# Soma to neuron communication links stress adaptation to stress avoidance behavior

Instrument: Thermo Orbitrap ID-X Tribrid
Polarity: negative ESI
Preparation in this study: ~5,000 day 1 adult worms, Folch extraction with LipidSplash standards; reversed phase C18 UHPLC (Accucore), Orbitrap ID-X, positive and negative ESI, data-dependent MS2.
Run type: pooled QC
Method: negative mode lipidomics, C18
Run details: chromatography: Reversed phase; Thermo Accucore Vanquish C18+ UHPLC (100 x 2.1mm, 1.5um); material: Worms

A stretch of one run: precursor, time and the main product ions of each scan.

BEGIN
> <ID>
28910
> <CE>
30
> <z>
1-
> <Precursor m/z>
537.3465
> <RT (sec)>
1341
# M/Z Height
477.3301 80.6
303.1816 79.3
59.0138 100.0
END

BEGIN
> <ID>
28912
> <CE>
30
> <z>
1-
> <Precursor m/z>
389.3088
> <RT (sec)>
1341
# M/Z Height
143.9911 1.1
59.0139 100.0
END

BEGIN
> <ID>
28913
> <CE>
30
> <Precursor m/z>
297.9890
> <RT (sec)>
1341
# M/Z Height
211.9110 42.8
142.9629 41.7
121.0296 100.0
61.9884 62.7
END

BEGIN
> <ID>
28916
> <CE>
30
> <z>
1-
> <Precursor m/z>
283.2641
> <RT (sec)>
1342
# M/Z Height
283.3472 0.7
283.3279 0.5
283.2642 100.0
END

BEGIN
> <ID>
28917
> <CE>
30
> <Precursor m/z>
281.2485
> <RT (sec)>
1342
# M/Z Height
281.2484 100.0
236.8814 1.2
121.8331 1.0
116.9723 2.3
END

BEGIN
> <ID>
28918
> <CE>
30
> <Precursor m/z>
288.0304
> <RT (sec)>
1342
# M/Z Height
229.9887 1.1
228.9809 4.5
227.9729 15.4
203.9733 10.8
185.9624 4.4
61.9883 1.1
59.0138 100.0
END

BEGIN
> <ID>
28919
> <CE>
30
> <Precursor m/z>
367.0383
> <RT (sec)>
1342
# M/Z Height
284.2680 27.8
203.0332 46.0
141.0162 20.7
121.0294 100.0
END

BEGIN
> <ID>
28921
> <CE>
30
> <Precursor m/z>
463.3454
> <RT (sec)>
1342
# M/Z Height
313.9344 14.7
283.2643 100.0
135.9141 13.5
59.0139 38.9
END

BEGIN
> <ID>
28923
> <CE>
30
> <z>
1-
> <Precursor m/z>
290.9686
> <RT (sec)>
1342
# M/Z Height
244.9760 2.2
184.9546 3.7
142.9438 1.5
141.0168 1.7
127.0011 3.5
61.9884 100.0
59.0138 6.7
END

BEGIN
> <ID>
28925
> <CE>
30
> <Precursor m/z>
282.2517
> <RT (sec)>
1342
# M/Z Height
282.2519 100.0
164.9780 4.8
116.1107 5.6
59.0135 6.2
END

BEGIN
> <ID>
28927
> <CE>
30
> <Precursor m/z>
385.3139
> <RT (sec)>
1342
# M/Z Height
385.3105 70.8
369.2834 100.0
227.8604 33.8
91.0226 34.2
END

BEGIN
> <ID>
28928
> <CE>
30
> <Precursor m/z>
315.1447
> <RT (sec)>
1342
# M/Z Height
85.1018 39.7
61.9884 84.9
59.0139 100.0
END

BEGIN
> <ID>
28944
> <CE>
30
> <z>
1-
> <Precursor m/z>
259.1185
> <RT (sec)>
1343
# M/Z Height
259.1210 61.5
121.0299 100.0
87.0089 31.6
67.0438 29.5
END

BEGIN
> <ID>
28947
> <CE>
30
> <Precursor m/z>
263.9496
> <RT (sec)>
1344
# M/Z Height
228.1977 62.9
162.7844 69.4
99.5111 66.7
80.0429 77.7
69.6282 67.1
59.0139 100.0
END

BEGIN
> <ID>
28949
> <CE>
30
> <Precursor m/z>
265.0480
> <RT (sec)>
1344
# M/Z Height
176.0863 9.3
121.0294 100.0
57.0720 13.9
END

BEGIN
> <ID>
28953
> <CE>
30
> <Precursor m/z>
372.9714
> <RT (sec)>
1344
# M/Z Height
198.1099 12.8
143.9917 24.4
141.0170 16.0
75.9599 12.2
61.9882 100.0
59.0137 21.7
END

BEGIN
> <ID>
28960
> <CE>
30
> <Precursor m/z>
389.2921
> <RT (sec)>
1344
# M/Z Height
143.9916 1.9
59.0138 100.0
END

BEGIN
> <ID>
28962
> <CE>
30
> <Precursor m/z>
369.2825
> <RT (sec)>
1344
# M/Z Height
369.2852 100.0
295.2539 15.1
227.9749 22.2
99.0087 36.9
77.9115 17.0
61.9881 17.6
59.0140 53.0
END

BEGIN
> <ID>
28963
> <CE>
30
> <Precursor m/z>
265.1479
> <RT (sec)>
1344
# M/Z Height
265.1479 48.2
239.9430 15.0
121.0295 100.0
90.0873 12.7
END

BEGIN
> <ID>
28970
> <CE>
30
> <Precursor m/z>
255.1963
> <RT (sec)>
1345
# M/Z Height
255.2329 100.0
255.2049 2.5
END

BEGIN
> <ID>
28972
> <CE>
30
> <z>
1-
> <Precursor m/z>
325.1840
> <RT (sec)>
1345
# M/Z Height
325.1838 100.0
175.8538 26.5
66.9056 28.1
60.0424 28.1
END

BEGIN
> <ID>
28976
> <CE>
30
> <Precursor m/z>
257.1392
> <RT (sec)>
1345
# M/Z Height
257.1387 100.0
203.9726 97.3
END

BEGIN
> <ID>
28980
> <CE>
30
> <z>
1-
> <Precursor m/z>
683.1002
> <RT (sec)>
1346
# M/Z Height
160.4414 86.5
135.2726 92.2
74.3490 100.0
END

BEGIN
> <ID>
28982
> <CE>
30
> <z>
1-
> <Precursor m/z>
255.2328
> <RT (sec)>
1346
# M/Z Height
255.3035 0.7
255.2871 0.6
255.2328 100.0
255.2043 2.6
255.1619 0.6
END

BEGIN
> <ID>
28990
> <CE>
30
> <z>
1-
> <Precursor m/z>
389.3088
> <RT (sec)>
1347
# M/Z Height
143.9917 1.2
59.0139 100.0
END

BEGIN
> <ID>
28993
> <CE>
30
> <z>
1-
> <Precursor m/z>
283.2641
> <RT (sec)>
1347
# M/Z Height
283.3467 0.7
283.2642 100.0
283.1830 0.7
END

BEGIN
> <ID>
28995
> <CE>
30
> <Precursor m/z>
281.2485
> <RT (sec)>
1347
# M/Z Height
281.2485 100.0
121.0295 0.5
116.9724 3.1
61.9882 0.5
END

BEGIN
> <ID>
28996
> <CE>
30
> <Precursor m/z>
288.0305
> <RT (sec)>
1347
# M/Z Height
228.9809 4.5
227.9728 15.9
203.9729 11.7
185.9623 4.7
59.0138 100.0
END

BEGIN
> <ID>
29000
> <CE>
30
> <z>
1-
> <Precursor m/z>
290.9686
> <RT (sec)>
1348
# M/Z Height
184.9563 3.1
127.0017 4.5
61.9882 100.0
59.0139 7.6
53.9030 2.5
END

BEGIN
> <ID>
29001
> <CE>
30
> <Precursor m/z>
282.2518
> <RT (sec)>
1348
# M/Z Height
282.2523 100.0
166.5379 5.5
67.6250 6.3
52.6626 6.1
51.7067 5.9
END

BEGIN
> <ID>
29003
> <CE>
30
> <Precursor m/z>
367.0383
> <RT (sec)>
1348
# M/Z Height
363.8141 13.0
292.7787 13.8
284.2695 21.1
246.2173 13.8
203.0331 58.3
121.0296 100.0
END

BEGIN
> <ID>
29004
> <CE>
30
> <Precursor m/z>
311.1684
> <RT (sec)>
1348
# M/Z Height
311.1701 100.0
267.1971 58.1
235.9749 43.6
223.2075 82.5
83.0249 54.2
77.9262 26.0
64.9585 27.3
59.0141 28.9
END

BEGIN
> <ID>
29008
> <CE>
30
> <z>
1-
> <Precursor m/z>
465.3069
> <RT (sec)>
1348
# M/Z Height
458.4682 10.4
405.2876 40.7
210.9843 11.1
117.8940 11.4
61.9884 12.0
59.0138 100.0
END

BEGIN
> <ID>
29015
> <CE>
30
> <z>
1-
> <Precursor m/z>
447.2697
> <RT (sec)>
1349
# M/Z Height
365.2692 100.0
283.2651 98.3
217.9131 51.6
195.2097 51.5
END

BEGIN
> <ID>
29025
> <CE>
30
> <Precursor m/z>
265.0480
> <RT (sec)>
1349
# M/Z Height
121.0294 100.0
51.3555 11.2
END

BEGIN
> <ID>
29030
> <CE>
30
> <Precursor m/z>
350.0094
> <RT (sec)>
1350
# M/Z Height
329.7318 19.8
162.9342 20.5
121.0289 100.0
83.0576 18.8
59.0138 47.7
END

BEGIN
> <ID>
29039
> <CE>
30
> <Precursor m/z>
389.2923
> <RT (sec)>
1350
# M/Z Height
59.0138 100.0
END

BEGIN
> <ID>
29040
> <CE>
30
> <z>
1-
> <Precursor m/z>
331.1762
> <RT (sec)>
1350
# M/Z Height
239.5842 33.3
135.2299 29.7
59.0138 100.0
51.0253 32.8
END

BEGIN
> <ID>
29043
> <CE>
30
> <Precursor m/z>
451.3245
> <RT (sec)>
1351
# M/Z Height
231.5407 7.6
160.8884 7.4
121.0292 100.0
90.6563 7.2
85.2199 6.5
61.9884 7.3
52.7198 7.3
END

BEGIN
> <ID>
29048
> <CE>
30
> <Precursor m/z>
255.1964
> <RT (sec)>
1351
# M/Z Height
255.2328 100.0
END

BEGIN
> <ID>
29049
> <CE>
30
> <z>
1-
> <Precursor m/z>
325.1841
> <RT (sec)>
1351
# M/Z Height
325.1844 100.0
190.2390 25.0
61.9882 28.7
59.0136 24.3
54.9963 23.3
END

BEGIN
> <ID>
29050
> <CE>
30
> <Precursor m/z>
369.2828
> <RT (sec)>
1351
# M/Z Height
369.2845 100.0
141.0162 22.7
123.9484 17.1
59.0138 40.9
END

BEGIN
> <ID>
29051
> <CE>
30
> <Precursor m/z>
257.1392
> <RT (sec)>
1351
# M/Z Height
257.1410 100.0
203.9743 81.0
END

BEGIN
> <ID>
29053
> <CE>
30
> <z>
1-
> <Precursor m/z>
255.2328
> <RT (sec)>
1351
# M/Z Height
255.3033 0.6
255.2876 0.6
255.2328 100.0
255.2044 2.5
255.1614 0.7
END

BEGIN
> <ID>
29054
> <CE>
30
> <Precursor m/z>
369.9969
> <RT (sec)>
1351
# M/Z Height
298.6970 27.5
287.9961 29.5
141.0170 58.0
99.0087 54.8
61.9883 51.9
59.0137 100.0
50.0637 33.6
END

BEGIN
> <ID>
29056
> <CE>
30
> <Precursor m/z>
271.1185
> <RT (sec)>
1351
# M/Z Height
224.6086 80.0
90.1717 77.3
88.7582 86.3
71.2051 100.0
END

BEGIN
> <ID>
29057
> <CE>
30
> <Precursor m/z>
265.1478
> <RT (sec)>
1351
# M/Z Height
265.1484 54.3
121.0293 100.0
110.0801 13.7
95.9479 11.9
END

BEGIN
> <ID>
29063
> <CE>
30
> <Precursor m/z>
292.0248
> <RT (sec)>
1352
# M/Z Height
248.2032 30.5
193.1607 16.4
61.9882 100.0
59.0139 36.8
END

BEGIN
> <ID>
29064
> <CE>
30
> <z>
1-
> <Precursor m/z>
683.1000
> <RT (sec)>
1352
# M/Z Height
626.9055 100.0
501.1869 88.0
268.2241 88.2
222.7846 86.7
222.0785 92.9
END

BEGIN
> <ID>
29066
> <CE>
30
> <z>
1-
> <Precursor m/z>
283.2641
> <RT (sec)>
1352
# M/Z Height
283.3466 0.7
283.2642 100.0
283.1830 0.6
END

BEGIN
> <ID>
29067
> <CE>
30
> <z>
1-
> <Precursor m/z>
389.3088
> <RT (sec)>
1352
# M/Z Height
143.9917 1.5
59.0138 100.0
END
